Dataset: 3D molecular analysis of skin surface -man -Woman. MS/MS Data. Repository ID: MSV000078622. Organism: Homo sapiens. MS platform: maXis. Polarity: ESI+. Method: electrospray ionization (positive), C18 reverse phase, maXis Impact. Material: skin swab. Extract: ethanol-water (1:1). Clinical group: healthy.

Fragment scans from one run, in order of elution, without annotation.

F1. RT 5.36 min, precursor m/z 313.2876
#M/Z I(rel)
106.0118 64
107.0531 87
117.0732 64
131.0100 75
133.0862 54
164.9368 59
169.1184 72
170.1473 54
181.1594 70
209.0507 57
209.1515 51
217.1697 59
232.2556 69
245.0707 57
251.9594 64
254.9786 56
255.1947 56
268.2624 93
271.1531 56
271.2711 59
272.1305 64
273.2214 66
293.2096 77
294.1489 100
295.2249 74
298.2689 84
311.1835 67
311.6857 54

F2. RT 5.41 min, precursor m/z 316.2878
#M/Z I(rel)
87.9054 8
96.1303 29
106.0876 54
107.0984 79
114.9556 17
147.1727 67
153.0555 45
155.1106 47
159.0159 46
163.1451 47
193.9468 58
196.9737 62
209.1111 58
232.0705 61
234.1882 46
258.8122 26
269.2721 50
271.1039 64
273.1259 61
277.1297 11
279.2272 54
281.2226 49
282.1243 66
300.2896 58
306.8109 53
314.3313 100

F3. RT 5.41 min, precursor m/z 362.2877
#M/Z I(rel)
118.0268 54
123.0447 66
124.8302 31
129.9961 74
149.1322 69
201.1513 63
222.1004 57
229.0670 56
245.1080 50
249.1496 68
250.0834 57
251.0031 60
257.8623 19
269.0305 100
284.2642 38
285.7255 28
301.2144 38
308.2976 37
317.6724 9
318.1585 77
326.3061 49
327.3064 63
329.2425 50
344.3201 57
345.3215 57

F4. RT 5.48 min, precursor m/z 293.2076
#M/Z I(rel)
81.0002 14
100.0003 22
127.1016 18
151.1120 6
160.1367 100
161.1385 22
175.1175 18
183.0257 16
201.8830 16
218.1886 26
273.2165 18
274.2256 15
277.1266 17
291.1295 18
291.1635 18

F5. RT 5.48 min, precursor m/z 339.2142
#M/Z I(rel)
135.0031 67
231.9191 53
240.8154 59
248.9865 48
250.9812 55
258.9469 51
262.2524 52
270.9828 48
271.1204 48
278.9914 68
281.0593 45
295.8887 25
317.8712 60
321.0046 45
336.2411 57
337.1090 45
337.1978 100
337.2370 65
337.6547 29

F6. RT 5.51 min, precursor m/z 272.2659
#M/Z I(rel)
95.0875 78
135.0043 92
171.0258 96
176.9683 70
182.1008 70
213.0866 100
225.0761 20
235.2005 78
253.1422 94

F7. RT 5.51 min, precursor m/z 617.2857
#M/Z I(rel)
135.0794 34
168.9710 32
175.1148 39
237.1240 31
241.1428 41
252.2786 31
263.0038 42
282.2764 67
283.2855 31
300.2951 100
305.1299 37
322.2714 58
326.2993 33
337.1039 33
338.1193 45
379.0829 36
380.2733 36
391.1810 45
398.2260 39
411.0953 31
417.2144 41
423.9480 46
484.1566 37
560.3464 37
563.3228 41
575.2925 32
590.6383 42
591.8964 37

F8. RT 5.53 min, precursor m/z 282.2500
#M/Z I(rel)
149.0545 19
149.1954 25
177.1642 87
180.9666 96
186.9908 94
211.0841 98
211.2113 83
213.1824 81
219.1861 100
221.0283 73
223.1130 96
234.1487 96
237.1822 73
241.1551 65
243.1307 69
252.2659 90
252.3133 83
254.9691 67
266.2895 75

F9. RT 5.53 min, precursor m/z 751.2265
#M/Z I(rel)
160.9237 19
200.9115 15
278.1643 12
290.9733 17
291.1770 23
303.1240 16
335.1800 13
337.1100 20
337.1392 21
342.8154 20
393.2302 16
394.2410 20
418.0438 15
434.2654 19
437.1914 100
438.1920 31
468.9052 16
619.6699 13
621.7472 21
659.2222 17
686.2510 13
688.8860 16
694.0245 13
705.8331 13
734.2499 20
737.4131 15
748.3693 12
749.3712 14

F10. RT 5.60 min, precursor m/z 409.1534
#M/Z I(rel)
127.0095 78
159.8274 35
176.9708 73
186.9907 64
254.9245 11
265.0309 11
268.1728 100
303.1516 76
321.2076 47
323.3045 51
330.8548 84
341.2327 69
346.3021 42
347.1284 87
348.0076 51
350.1790 89
367.3005 69
367.3730 73
367.8041 62
369.6918 73
390.9485 56
395.3400 58
405.4978 58
407.2060 91
407.3070 62
409.1565 64

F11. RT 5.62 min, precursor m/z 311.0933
#M/Z I(rel)
99.0454 43
128.0973 39
139.1405 40
142.9411 100
161.1105 25
165.0594 43
173.1349 33
189.0727 42
191.9925 39
201.1231 32
203.1119 26
205.0620 31
223.0921 35
226.9517 47
234.0208 37
235.0997 30
263.9145 36
267.0660 44
273.8862 35
292.8806 21
293.2141 47
296.3029 11
296.7826 16
299.9104 13
307.8785 40
309.1284 66
309.1648 16
309.1893 38

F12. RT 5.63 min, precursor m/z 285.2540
#M/Z I(rel)
75.9541 82
109.1073 70
113.0647 59
117.0926 93
139.1123 80
141.0955 93
171.1819 100
189.1658 43
217.1081 70
226.1161 68
230.8263 11
243.1027 68
253.2972 36
261.7626 82
283.2820 86

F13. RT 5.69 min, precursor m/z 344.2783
#M/Z I(rel)
93.0820 17
155.1428 19
156.8652 22
163.8371 20
213.9355 21
224.2229 16
225.2163 19
229.2207 16
244.8993 17
255.2326 100
256.2363 28
257.2332 24
260.9712 20
265.9388 18
277.2191 18
280.3190 19
282.2789 42
283.2485 29
287.9127 30
287.9701 18
292.2339 24
303.0165 24
307.2643 18
310.2819 18
325.8500 19
327.2603 24
341.2805 19
342.3107 24

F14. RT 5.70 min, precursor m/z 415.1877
#M/Z I(rel)
117.0366 78
119.0863 100
133.0380 52
154.9124 37
155.1478 45
185.2235 61
188.0316 64
199.1713 100
235.2003 51
237.9734 36
239.1506 37
240.8863 36
243.1244 45
279.9193 39
297.0123 35
324.1961 51
327.1984 54
329.1920 51
332.9249 39
357.1584 60
377.1325 45
397.3645 43
398.8216 51
412.2982 39
413.2330 69
413.2722 83
413.3576 49
413.3914 48

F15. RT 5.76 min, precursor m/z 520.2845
#M/Z I(rel)
89.0622 34
104.1089 33
159.1189 36
181.0282 28
183.9583 28
184.0741 100
191.0755 25
199.1682 39
215.1335 49
237.1485 36
243.1183 45
266.9458 50
337.1283 25
347.2658 47
377.2293 30
395.9419 30
398.9927 29
403.9488 33
448.1590 40
461.2494 29
498.4827 43
502.3307 59
502.3644 30
503.2434 29
507.4843 41
508.5069 48
517.3187 36
518.2957 30

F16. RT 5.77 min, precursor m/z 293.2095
#M/Z I(rel)
114.9578 13
124.1132 20
132.9830 17
140.1069 31
142.1232 13
149.0982 19
151.1120 20
160.1353 100
161.1416 18
162.1432 22
163.1019 7
195.1348 19
230.9897 16
235.0509 5
259.2255 19
272.0911 24
273.2186 21
276.2162 20
277.2159 17
289.0721 14
291.2687 20

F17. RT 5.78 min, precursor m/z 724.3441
#M/Z I(rel)
125.1083 59
158.1989 73
165.8068 44
215.1042 39
227.2036 88
367.2586 44
398.2535 64
441.0342 50
464.2585 42
483.1629 40
489.5217 62
507.8248 39
529.1383 44
534.3097 42
541.3057 41
569.3176 44
573.3035 41
619.5953 43
625.3745 40
648.7439 40
657.8890 53
706.3986 41
707.3774 44
721.3600 42
721.9426 80
722.3117 39
722.3813 100
722.4510 47

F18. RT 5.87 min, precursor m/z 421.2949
#M/Z I(rel)
201.0300 33
225.0342 69
240.9419 76
264.1279 53
287.1738 55
296.2993 93
297.2971 71
303.1482 82
318.2935 85
320.7086 35
323.2224 33
339.9805 78
363.2768 69
363.3413 84
374.0397 100
377.3491 73
380.2072 69
387.2824 75
409.4586 27
411.2081 71
416.2596 42
419.2775 58
419.3101 71

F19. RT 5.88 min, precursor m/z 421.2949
#M/Z I(rel)
95.0913 95
133.1046 68
148.9500 32
169.1546 46
201.0525 61
206.1492 63
235.0630 84
245.0582 63
249.1497 82
259.1613 73
278.9746 68
296.2964 79
297.2981 52
315.0109 86
318.2686 52
319.1602 70
336.1789 75
341.2585 91
353.8079 55
361.2731 75
363.3298 59
365.1490 63
373.1357 57
375.9586 100
378.3431 84
402.2666 59
405.2816 57
419.2652 79

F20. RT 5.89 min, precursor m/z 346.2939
#M/Z I(rel)
95.0893 76
214.9846 100
218.1737 70
233.0690 74
237.1637 11
271.2383 80
284.1501 83
289.1562 91
292.2985 65
304.9178 67
305.1124 80
310.3057 78
311.3098 65
311.9456 56
311.9738 35
324.1352 50
328.3172 76
329.3617 61
330.2833 82
338.7048 67
344.2205 65
344.3165 67
344.3423 72

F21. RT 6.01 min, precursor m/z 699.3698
#M/Z I(rel)
191.0701 69
194.1216 64
252.2091 89
290.9938 87
321.2400 59
325.1179 69
331.1158 62
355.1532 62
369.2485 66
373.1706 62
403.1774 62
405.1777 62
443.2020 59
467.3039 82
489.4341 62
519.4109 72
542.2511 67
542.3855 74
608.0249 84
613.7549 82
651.3979 71
655.4980 75
669.4137 89
669.9081 100
695.3907 87
696.3229 66
697.0635 67
697.7362 61

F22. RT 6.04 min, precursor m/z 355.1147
#M/Z I(rel)
133.1093 63
157.0449 44
158.9082 59
167.0032 45
226.8261 83
239.0893 39
247.1188 69
249.2222 44
255.0710 62
255.1028 51
276.9611 8
296.2964 46
309.2981 51
313.1844 100
313.3054 82
326.1953 69
331.1872 62
331.3060 56
332.1959 35
335.2932 55
338.3334 58
344.0105 59
353.2135 58
353.2629 54
353.3486 54

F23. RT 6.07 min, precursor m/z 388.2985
#M/Z I(rel)
104.9532 29
132.1046 61
149.0302 45
157.0797 14
177.0053 5
222.1569 30
240.8740 26
246.9997 19
270.2528 37
270.8452 5
280.0360 39
283.2640 100
293.8453 41
297.1428 38
312.3395 28
343.2097 36
346.9433 34
349.1782 38
360.0828 24
368.7973 15
369.2636 24
371.2126 31
383.1698 25
386.2743 39

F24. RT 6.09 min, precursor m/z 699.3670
#M/Z I(rel)
96.0679 67
165.1286 70
228.1976 65
245.1393 56
247.0091 59
258.1981 75
295.2524 64
309.2034 65
311.2503 76
340.8802 52
373.2897 75
401.2657 52
415.2413 78
418.0358 51
423.0757 54
486.9190 52
493.2362 56
511.3245 65
583.1131 62
613.2914 57
631.3557 57
679.0709 52
680.4354 65
695.7212 100
695.8870 57
696.3676 62
696.4173 57
697.4380 64

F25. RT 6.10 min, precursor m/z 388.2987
#M/Z I(rel)
95.8983 27
109.1032 100
132.8797 37
198.1009 79
254.9437 54
255.2584 69
259.9790 58
265.1380 89
266.0233 85
280.2692 60
283.2710 83
289.1669 65
291.1465 60
303.1830 62
319.0964 71
329.1272 79
347.3549 62
348.0005 79
351.1369 83
356.1889 38
358.7247 83
362.8826 38
369.2751 56
373.7243 87
373.8397 85
384.6749 79

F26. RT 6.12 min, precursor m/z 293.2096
#M/Z I(rel)
95.0914 26
140.1070 23
151.1904 10
160.1360 100
161.0955 22
161.1460 23
237.9460 13
255.2712 20
273.2085 24
274.2192 14
277.2194 14
287.2010 26
291.1942 18

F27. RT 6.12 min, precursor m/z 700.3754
#M/Z I(rel)
133.0863 73
232.9568 64
249.1688 91
255.2362 64
300.9439 80
351.2527 64
353.0002 77
357.1566 68
371.1668 73
374.9873 73
381.2520 86
399.2434 82
408.2238 64
439.1728 100
475.2613 70
495.0058 64
497.1022 80
499.1407 79
562.9924 88
579.2468 64
654.6730 66
663.3113 73
678.5061 64
685.8710 79
686.4808 95
690.9720 79
697.4279 73
698.4352 68

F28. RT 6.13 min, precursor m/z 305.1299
#M/Z I(rel)
155.0810 91
169.0486 100
182.2110 13
189.0209 52
205.0993 85
221.1882 91
224.1189 28
244.9868 37
245.0709 83
286.1868 85
289.1400 61
295.9231 13
303.1519 74

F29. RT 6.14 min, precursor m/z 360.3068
#M/Z I(rel)
172.9805 52
177.2013 33
193.1718 63
223.2557 15
250.0930 100
275.1194 60
291.2042 93
317.2578 60
318.1055 90
320.1566 58
339.3938 10
342.3360 85
343.3204 55
357.7756 35
358.1521 48
358.2274 68
358.7926 27

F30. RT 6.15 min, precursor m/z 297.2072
#M/Z I(rel)
112.1230 43
118.0961 47
214.9176 47
214.9964 13
216.0159 35
239.2304 45
240.2433 47
257.0738 39
257.2470 40
260.0015 38
267.3329 34
273.9390 51
275.2514 39
278.9482 36
279.2341 55
281.2495 37
282.2114 52
295.1464 43
295.2490 100
